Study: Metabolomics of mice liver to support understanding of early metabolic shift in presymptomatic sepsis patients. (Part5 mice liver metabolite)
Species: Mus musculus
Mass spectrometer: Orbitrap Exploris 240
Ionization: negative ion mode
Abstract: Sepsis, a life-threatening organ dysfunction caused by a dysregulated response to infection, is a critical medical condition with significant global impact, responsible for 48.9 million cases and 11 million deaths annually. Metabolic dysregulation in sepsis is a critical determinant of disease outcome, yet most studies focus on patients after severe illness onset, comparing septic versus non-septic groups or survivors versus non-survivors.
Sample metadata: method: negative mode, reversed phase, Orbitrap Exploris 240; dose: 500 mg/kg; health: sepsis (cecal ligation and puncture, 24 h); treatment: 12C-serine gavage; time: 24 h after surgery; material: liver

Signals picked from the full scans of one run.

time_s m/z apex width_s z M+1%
331 376.011 2.1e5 3 - -
331 386.040 2.0e5 3 1 15
331 662.158 2.0e5 3 1 26
331 263.026 1.9e5 3 - -
331 85.030 1.9e5 2 - -
331 359.055 1.8e5 3 - -
332 443.162 6.5e5 3 - -
332 307.016 5.1e5 4 - -
332 489.167 4.0e5 3 - -
332 355.076 2.7e5 3 1 14
332 241.083 2.5e5 3 - -
332 296.987 1.9e5 4 - -
333 126.881 3.8e5 10 - -
333 164.836 2.2e5 7 - -
333 436.118 1.8e5 3 - -
334 178.978 8.3e5 248 - -
334 160.842 6.4e5 8 1 3
334 308.994 4.6e5 3 - -
334 128.878 2.4e5 10 - -
334 187.861 1.9e5 15 - -
334 299.974 1.8e5 2 - -
334 310.002 2.5e5 3 - -
334 164.072 2.0e5 3 - -
337 225.897 1.6e6 103 - -
337 135.902 1.4e6 108 - -
337 217.866 9.8e5 58 - -
337 227.894 5.1e5 103 - -
337 197.902 2.4e5 37 - -
341 68.996 6.5e5 7 - -
342 219.845 2.8e5 81 - -
344 219.863 1.8e5 84 - -
347 306.992 3.5e5 4 - -
347 271.015 2.1e5 3 - -
348 146.939 1.1e6 76 - -
348 218.103 8.2e5 4 1 10
348 68.996 7.0e5 4 - -
348 102.949 3.6e5 39 - -
350 215.869 1.5e6 83 - -
350 125.873 1.4e6 28 - -
350 127.870 9.0e5 28 - -
350 100.934 3.1e5 27 - -
350 161.850 2.3e5 58 - -
352 201.124 2.1e5 4 - -
352 221.842 1.9e5 77 - -
352 68.996 7.5e5 4 - -
354 102.949 3.6e5 126 - -
356 172.991 2.7e5 3 - -
357 145.931 1.2e6 7 - -
359 259.130 1.9e5 4 - -
361 229.874 2.8e5 85 - -
365 68.996 7.8e5 8 - -
373 68.996 8.8e5 10 - -
375 163.847 2.5e5 58 - -
377 127.870 9.2e5 57 - -
377 238.875 1.8e5 83 - -
380 229.156 5.2e5 3 - -
381 125.873 1.4e6 57 - -
381 207.837 6.4e5 58 - -
381 205.840 6.4e5 58 - -
381 209.834 2.0e5 58 - -
387 178.051 4.4e5 3 - -
388 146.939 1.0e6 35 - -
391 100.934 8.6e5 5 - -
391 119.908 1.9e5 12 - -
392 68.996 1.2e6 18 - -
392 263.140 2.5e5 3 1 15
392 321.911 2.5e5 4 - -
392 331.939 1.9e5 4 - -
396 243.171 2.4e5 3 - -
402 243.171 3.5e5 3 - -
402 170.871 3.5e5 107 - -
402 183.848 3.4e5 40 - -
402 172.868 2.4e5 106 - -
402 185.845 2.2e5 41 - -
406 277.156 1.9e5 3 - -
407 68.996 1.0e6 14 - -
409 201.889 2.2e5 83 - -
410 243.890 1.8e5 60 - -
410 186.114 4.0e5 3 - -
411 277.156 1.9e5 4 1 18
416 100.934 4.8e5 9 - -
416 193.877 2.5e5 49 - -
418 68.996 1.3e6 11 - -
421 173.082 2.9e5 3 - -
421 244.985 2.2e5 5 - -
422 100.934 8.9e5 17 - -
429 146.939 1.1e6 24 - -
429 149.887 1.8e5 59 - -
430 68.996 1.3e6 12 - -
431 239.093 1.8e5 3 - -
432 145.931 1.3e6 82 - -
434 298.943 4.3e6 3 1 4
434 138.020 9.4e5 3 1 7
435 68.996 1.4e6 4 1 1
436 100.934 5.1e5 5 - -
436 309.963 3.8e5 3 1 17
436 299.935 2.6e5 3 - -
437 187.098 2.7e6 3 1 8
440 171.103 7.1e5 3 1 10
440 348.051 2.0e5 3 - -
441 100.934 4.9e5 7 - -
442 214.145 2.1e5 3 - -
443 412.207 1.5e6 3 1 20
443 361.209 1.0e6 3 1 15
443 344.219 9.6e5 3 1 18
443 298.214 5.8e5 3 1 15
443 334.190 5.7e5 3 1 13
443 253.192 3.4e5 3 1 13
444 236.096 2.9e5 3 - -
444 223.028 1.8e5 3 - -
445 287.198 2.3e5 3 - -
446 100.934 1.1e6 9 - -
446 309.102 3.4e5 3 1 13
447 145.931 8.8e5 7 - -
450 165.979 2.0e5 3 - -
450 201.113 3.6e5 3 - -
453 228.161 2.6e5 3 - -
455 250.976 2.2e5 3 - -
456 100.934 1.3e6 3 - -
458 309.102 3.3e5 3 1 13
458 125.873 4.1e5 5 - -
461 100.934 1.3e6 5 - -
461 215.129 3.1e5 3 - -
461 299.198 2.9e5 3 - -
463 242.176 2.0e6 3 1 13
463 125.873 6.0e5 5 - -
463 387.099 1.9e5 3 - -
464 413.975 3.7e5 3 1 25
464 297.047 2.2e5 3 - -
465 68.996 1.8e6 51 - -
466 100.934 1.5e6 9 - -
469 383.982 2.9e6 3 1 23
469 373.953 1.0e6 3 1 25
469 381.987 1.9e5 3 - -
470 396.960 2.3e5 3 1 22
472 394.890 4.5e5 91 - -
472 326.903 4.2e5 100 - -
475 488.238 2.9e5 3 - -
475 472.834 4.9e5 100 - -
478 293.176 5.8e5 3 1 18
478 428.070 2.2e5 3 - -
478 438.098 1.9e5 3 - -
481 207.139 7.8e5 3 1 17
481 239.129 2.7e5 3 - -
482 331.249 2.5e5 3 - -
483 102.949 3.6e5 7 - -
483 193.877 2.4e5 61 - -
487 390.044 3.5e5 3 - -
487 380.015 3.1e5 3 - -
489 102.949 3.7e5 15 - -
489 476.776 1.8e5 132 - -
491 100.934 1.4e6 12 - -
491 142.914 2.3e5 15 - -
492 183.848 2.0e5 61 - -
493 203.906 3.1e5 72 - -
494 194.082 3.2e5 3 - -
496 100.934 1.7e6 6 - -
496 447.972 6.5e5 3 1 30
497 458.001 1.6e6 3 1 35
502 192.993 3.8e5 61 - -
502 180.973 4.3e5 146 - -
505 343.260 2.8e5 3 - -
506 100.934 1.3e6 7 - -
506 169.925 2.4e5 57 - -
507 253.919 1.8e5 63 - -
509 206.973 9.8e5 61 - -
509 239.067 3.9e5 4 - -
510 201.889 4.4e5 63 - -
510 213.915 4.4e5 63 - -
510 248.904 3.3e5 59 - -
510 289.934 2.4e5 55 - -
510 157.899 2.1e5 59 - -
511 265.148 3.8e6 3 1 14
511 148.879 4.2e5 57 - -
511 243.890 1.9e5 66 - -
514 297.153 2.1e6 8 1 18
515 177.957 8.2e5 65 - -
515 158.908 2.0e5 62 - -
516 145.931 2.4e6 65 - -
516 135.902 2.4e6 63 - -
516 235.926 2.4e6 70 - -
516 225.897 2.2e6 63 - -
516 221.947 1.8e6 65 - -
516 100.934 1.5e6 11 - -
516 125.873 1.5e6 61 - -
516 211.918 1.3e6 63 - -
516 215.869 1.3e6 61 - -
516 217.866 9.1e5 61 1 3
516 127.870 8.8e5 62 - -
516 137.899 7.4e5 63 - -
516 167.928 7.4e5 63 - -
516 227.894 6.8e5 63 - -
516 144.923 5.7e5 70 - -
516 224.896 4.9e5 61 - -
516 234.924 4.8e5 62 - -
516 238.875 3.4e5 58 - -
516 101.941 3.1e5 66 - -
516 207.837 2.9e5 58 - -
516 205.840 2.8e5 61 - -
516 279.906 2.4e5 34 - -
